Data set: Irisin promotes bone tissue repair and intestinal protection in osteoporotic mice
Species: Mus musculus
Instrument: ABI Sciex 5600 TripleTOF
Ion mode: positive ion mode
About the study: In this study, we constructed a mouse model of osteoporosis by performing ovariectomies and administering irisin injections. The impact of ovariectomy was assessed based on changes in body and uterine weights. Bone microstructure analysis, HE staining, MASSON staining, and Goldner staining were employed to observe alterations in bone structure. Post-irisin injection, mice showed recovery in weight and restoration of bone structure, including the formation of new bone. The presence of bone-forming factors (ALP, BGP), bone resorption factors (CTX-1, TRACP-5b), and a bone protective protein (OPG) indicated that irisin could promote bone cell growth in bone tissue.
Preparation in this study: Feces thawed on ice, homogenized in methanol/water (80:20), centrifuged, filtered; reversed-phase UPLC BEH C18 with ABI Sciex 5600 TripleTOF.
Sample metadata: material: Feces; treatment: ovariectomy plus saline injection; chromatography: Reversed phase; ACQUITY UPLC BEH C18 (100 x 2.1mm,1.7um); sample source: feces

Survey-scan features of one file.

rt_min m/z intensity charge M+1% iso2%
4.23 377.2686 8.7e5 - - -
4.23 215.1641 7.5e5 - - -
4.25 110.5219 3.1e6 - - -
4.25 234.2216 1.2e6 - - -
4.25 420.2744 9.7e5 - - -
4.26 271.0600 5.6e6 1 15 -
4.26 375.2530 1.7e6 - - -
4.26 339.2319 1.7e6 - - -
4.26 357.2425 1.5e6 - - -
4.26 334.2379 8.0e5 - - -
4.26 321.2212 7.3e5 - - -
4.27 498.3244 5.1e6 1 29 -
4.27 309.1598 2.0e6 1 23 -
4.27 525.3533 1.9e6 1 31 -
4.27 269.0444 7.5e5 - - -
4.27 111.5409 6.6e5 - - -
4.27 88.5095 6.5e5 - - -
4.28 370.2587 1.4e6 - - -
4.28 365.3165 1.2e6 - - -
4.28 223.9883 1.1e6 - - -
4.28 412.3055 8.8e5 - - -
4.29 109.0225 2.6e6 - - -
4.29 318.2790 8.9e5 - - -
4.29 195.9934 8.6e5 - - -
4.29 281.1345 6.8e5 - - -
4.29 273.1483 6.7e5 - - -
4.29 175.0753 6.6e5 - - -
4.29 182.1176 6.3e5 - - -
4.31 297.2423 6.4e6 1 22 -
4.31 361.2848 4.0e6 1 23 -
4.31 315.2529 3.8e6 1 22 -
4.31 279.2319 3.3e6 1 19 -
4.31 331.0813 2.1e6 - - -
4.31 355.2460 1.9e6 - - -
4.31 359.3266 1.7e6 - - -
4.31 143.1066 1.7e6 - - -
4.31 206.6220 1.6e6 - - -
4.31 387.1827 1.6e6 - - -
4.31 199.9877 6.2e5 - - -
4.31 359.1890 6.1e5 - - -
4.32 250.2166 1.5e6 - - -
4.32 77.9992 8.8e5 - - -
4.33 165.1274 1.5e6 - - -
4.33 244.1908 1.4e6 - - -
4.33 226.1802 1.3e6 - - -
4.33 301.0706 7.0e5 - - -
4.33 144.1382 6.7e5 - - -
4.34 94.0455 5.0e6 - - -
4.34 299.1278 2.5e6 1 18 -
4.34 504.2620 8.1e5 - - -
4.34 122.5471 7.0e5 - - -
4.34 393.3110 6.3e5 - - -
4.34 349.1390 6.1e5 - - -
4.35 416.2465 1.4e6 1 25 -
4.35 94.5458 7.8e5 - - -
4.35 90.0088 6.3e5 - - -
4.37 260.2584 1.2e6 - - -
4.37 203.1277 6.4e5 - - -
4.38 205.6141 2.8e6 2 20 -
4.38 353.2303 2.7e6 1 16 -
4.38 543.3641 2.2e6 1 32 -
4.38 250.1121 2.1e6 - - -
4.38 102.5357 1.7e6 - - -
4.38 435.3216 1.3e6 - - -
4.38 313.2372 1.3e6 - - -
4.39 348.2743 2.9e6 1 18 -
4.39 385.1671 1.1e6 - - -
4.39 368.2908 9.3e5 - - -
4.39 547.3951 8.1e5 - - -
4.40 473.3260 2.0e6 1 30 -
4.40 267.1589 1.4e6 - - -
4.40 425.2897 7.6e5 - - -
4.41 249.1848 3.2e6 1 20 -
4.41 267.1953 2.5e6 - - -
4.41 323.2579 1.6e6 - - -
4.41 331.2266 1.1e6 - - -
4.41 285.2058 9.9e5 - - -
4.41 325.2006 9.5e5 - - -
4.42 249.1484 1.1e6 - - -
4.42 414.2307 7.9e5 - - -
4.42 234.1123 7.8e5 - - -
4.44 487.3045 1.3e6 1 34 -
4.44 231.1379 9.3e5 - - -
4.44 401.3368 7.5e5 - - -
4.44 292.6523 7.3e5 - - -
4.44 475.3416 6.5e5 - - -
4.44 203.1429 6.2e5 - - -
4.45 163.0388 3.6e6 1 10 -
4.45 414.3212 1.3e6 - - -
4.45 506.2778 7.8e5 - - -
4.46 897.5378 2.8e6 1 74 27
4.46 408.3101 1.2e6 - - -
4.46 224.0916 6.6e5 - - -
4.47 469.2945 2.9e6 2 58 -
4.47 277.6753 2.5e6 2 45 -
4.47 799.5711 2.0e6 1 52 -
4.47 466.3160 1.6e6 - - -
4.47 175.1480 1.1e6 - - -
4.47 440.7924 1.1e6 2 60 -
4.47 233.1534 9.9e5 - - -
